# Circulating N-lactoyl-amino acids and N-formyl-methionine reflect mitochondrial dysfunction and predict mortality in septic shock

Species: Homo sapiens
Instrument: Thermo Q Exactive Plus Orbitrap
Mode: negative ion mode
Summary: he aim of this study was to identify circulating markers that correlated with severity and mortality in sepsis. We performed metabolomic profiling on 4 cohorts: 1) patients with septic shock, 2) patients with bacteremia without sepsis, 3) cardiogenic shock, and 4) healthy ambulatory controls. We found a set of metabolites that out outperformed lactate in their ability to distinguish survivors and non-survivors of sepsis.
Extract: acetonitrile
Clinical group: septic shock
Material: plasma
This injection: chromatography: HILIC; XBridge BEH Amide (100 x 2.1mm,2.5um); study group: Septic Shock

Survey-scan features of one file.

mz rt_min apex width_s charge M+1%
460.648 3.92 5.6e4 5 - -
402.689 3.92 5.4e4 8 - -
191.858 3.92 5.1e4 5 - -
221.053 3.92 5.0e4 6 - -
446.671 3.92 4.8e4 6 - -
346.728 3.92 4.6e4 6 - -
504.630 3.92 4.5e4 5 - -
398.105 3.92 4.4e4 15 - -
229.048 3.92 3.7e4 8 - -
458.651 3.92 3.6e4 6 - -
99.009 3.95 1.3e5 13 - -
388.713 3.95 5.9e4 8 - -
583.230 3.95 5.3e4 5 - -
265.075 3.95 3.3e4 11 - -
160.062 3.97 6.1e5 5 - -
167.837 3.97 4.2e5 14 - -
197.808 3.97 3.2e5 13 - -
195.811 3.97 2.5e5 14 - -
99.046 3.97 2.4e5 6 - -
199.805 3.97 1.5e5 14 - -
172.098 3.97 1.4e5 5 - -
197.013 3.97 1.1e5 14 - -
179.038 3.97 7.7e4 17 - -
236.971 3.97 5.0e4 9 - -
186.978 3.97 4.4e4 6 - -
134.047 3.97 3.6e4 6 - -
156.966 3.97 3.6e4 6 - -
102.038 3.97 3.5e4 8 - -
201.802 3.97 3.4e4 6 - -
259.130 3.99 3.3e5 5 - -
193.035 3.99 3.1e5 5 - -
485.095 3.99 3.1e5 5 - -
212.887 3.99 3.4e4 5 - -
230.997 4.01 2.6e5 6 - -
140.913 4.01 1.3e5 14 - -
74.962 4.01 7.6e4 6 - -
132.921 4.01 6.9e4 6 - -
250.835 4.01 5.0e4 5 - -
134.918 4.01 3.8e4 5 - -
188.898 4.01 3.1e4 5 - -
249.008 4.03 2.8e5 5 - -
124.002 4.03 2.7e5 15 - -
167.932 4.03 1.1e5 16 - -
209.013 4.03 1.0e5 5 - -
127.001 4.03 9.3e4 13 - -
142.910 4.03 9.1e4 13 - -
106.041 4.03 6.5e4 18 - -
116.934 4.03 5.5e4 14 - -
252.979 4.03 5.0e4 5 - -
185.022 4.03 4.9e4 9 - -
233.155 4.03 2.8e4 6 - -
155.010 4.05 8.5e5 6 1 13
111.020 4.05 8.3e5 6 - -
539.250 4.05 5.7e5 6 - -
121.030 4.05 5.3e5 9 - -
243.018 4.05 4.4e5 7 - -
119.947 4.05 4.2e5 16 - -
98.949 4.05 3.7e5 13 - -
227.104 4.05 3.3e5 5 - -
116.051 4.05 2.0e5 5 - -
225.065 4.05 1.5e5 5 - -
121.944 4.05 1.4e5 18 - -
114.936 4.05 1.3e5 21 - -
100.946 4.05 1.2e5 11 - -
378.242 4.05 5.2e4 6 - -
130.931 4.05 5.0e4 16 - -
541.266 4.07 4.9e5 8 - -
133.051 4.07 4.4e5 6 - -
188.056 4.07 3.7e5 6 - -
319.000 4.07 3.3e5 7 - -
263.038 4.07 3.0e5 8 - -
239.060 4.07 2.0e5 7 - -
320.997 4.07 2.0e5 6 - -
303.012 4.07 2.0e5 7 - -
378.956 4.07 1.4e5 6 - -
436.914 4.07 1.0e5 5 - -
137.024 4.09 7.5e5 5 - -
257.035 4.09 7.3e5 5 - -
270.975 4.09 2.5e5 12 - -
285.086 4.09 2.5e5 7 - -
367.151 4.09 2.3e5 5 - -
262.986 4.09 2.3e5 8 - -
146.966 4.09 1.8e5 12 - -
305.009 4.09 9.5e4 5 - -
339.056 4.09 9.2e4 8 - -
360.077 4.11 8.7e5 8 - -
428.157 4.11 7.3e5 6 - -
356.070 4.11 6.2e5 8 - -
424.151 4.11 5.4e5 6 - -
335.115 4.11 4.5e5 6 - -
196.047 4.11 4.1e5 7 - -
147.030 4.11 3.4e5 11 - -
277.015 4.11 3.1e5 9 - -
209.067 4.11 2.3e5 9 - -
273.985 4.11 1.6e5 7 - -
276.085 4.11 1.6e5 8 - -
226.057 4.11 1.6e5 8 - -
245.064 4.11 1.4e5 9 - -
287.990 4.11 1.2e5 9 - -
136.863 4.11 1.1e5 14 - -
277.074 4.11 1.1e5 7 - -
220.022 4.11 1.1e5 8 - -
148.991 4.11 1.0e5 14 - -
263.092 4.13 8.4e5 6 - -
103.004 4.13 7.0e5 23 - -
115.020 4.13 7.0e5 9 - -
93.039 4.13 6.1e5 6 - -
246.075 4.13 6.0e5 7 - -
185.076 4.13 5.7e5 6 - -
74.024 4.13 5.5e5 6 - -
207.058 4.13 4.1e5 8 - -
227.032 4.13 3.9e5 6 - -
359.081 4.13 3.4e5 6 - -
603.324 4.13 3.4e5 7 - -
147.066 4.13 3.0e5 8 - -
118.031 4.13 2.8e5 10 - -
114.024 4.13 2.8e5 6 - -
146.983 4.13 2.5e5 9 - -
304.034 4.13 2.0e5 7 - -
427.161 4.13 1.9e5 7 - -
296.043 4.13 1.8e5 6 - -
351.133 4.13 1.8e5 5 - -
125.001 4.13 1.6e5 6 - -
149.993 4.13 1.5e5 9 - -
235.045 4.13 1.5e5 14 - -
110.025 4.13 1.4e5 21 - -
217.012 4.13 1.3e5 7 - -
279.989 4.13 9.9e4 9 - -
207.078 4.15 7.1e5 7 - -
314.100 4.15 4.9e5 7 - -
288.986 4.15 4.6e5 13 - -
176.002 4.15 3.4e5 5 - -
328.151 4.15 2.3e5 7 - -
291.996 4.15 2.2e5 15 - -
164.002 4.15 1.9e5 7 - -
391.028 4.15 1.8e5 5 - -
399.113 4.15 1.8e5 7 - -
146.061 4.15 1.7e5 8 - -
72.009 4.15 1.6e5 33 - -
144.045 4.15 1.5e5 10 - -
298.990 4.15 1.5e5 6 - -
84.009 4.15 1.2e5 18 - -
135.027 4.15 9.9e4 15 - -
309.086 4.15 9.4e4 7 - -
402.124 4.15 7.7e4 8 - -
154.012 4.15 7.3e4 12 - -
206.074 4.17 6.0e5 6 - -
174.037 4.17 4.6e5 14 - -
324.097 4.17 4.1e5 12 - -
627.375 4.17 3.8e5 5 - -
202.068 4.17 3.5e5 5 - -
160.040 4.17 2.2e5 8 - -
204.030 4.17 2.2e5 5 - -
205.078 4.17 1.8e5 3 - -
162.839 4.17 1.8e5 13 - -
326.094 4.17 1.4e5 10 - -
217.060 4.17 1.1e5 3 - -
117.034 4.17 1.1e5 10 - -
463.196 4.19 2.0e5 5 - -
509.220 4.19 1.2e5 5 - -
331.033 4.19 9.5e4 11 - -
221.006 4.21 2.4e5 7 - -
130.080 4.21 1.7e5 6 - -
465.194 4.21 1.5e5 5 - -
280.071 4.21 1.1e5 5 - -
132.027 4.21 7.8e4 8 - -
131.071 4.21 6.7e4 25 - -
132.900 4.21 4.7e4 12 - -
287.058 4.23 7.1e5 3 - -
298.141 4.23 5.2e5 5 - -
441.151 4.23 3.5e5 5 - -
290.068 4.23 3.3e5 3 - -
419.169 4.23 2.3e5 5 - -
294.156 4.23 1.7e5 5 - -
95.025 4.23 1.4e5 52 - -
125.900 4.23 6.5e4 12 - -
279.233 4.23 5.9e4 29 - -
133.031 4.23 5.9e4 7 - -
140.913 4.23 4.5e4 6 - -
204.068 4.25 8.4e5 6 - -
411.141 4.25 7.7e5 6 1 26
200.061 4.25 3.7e5 6 - -
116.072 4.25 3.7e5 5 - -
133.051 4.25 3.2e5 7 - -
99.009 4.25 3.0e5 7 - -
174.017 4.25 2.5e5 5 - -
397.125 4.25 2.3e5 5 - -
190.072 4.25 2.1e5 6 - -
98.967 4.25 1.6e5 24 - -
421.168 4.25 1.5e5 7 - -
143.108 4.25 1.0e5 83 - -
115.921 4.25 7.9e4 9 - -
306.049 4.25 7.5e4 5 - -
169.834 4.25 7.4e4 5 - -
186.052 4.26 6.3e5 6 - -
212.090 4.26 3.9e5 7 - -
203.071 4.26 1.8e5 6 - -
288.120 4.26 1.8e5 9 - -
377.143 4.26 1.4e5 5 - -
170.080 4.26 1.2e5 6 - -
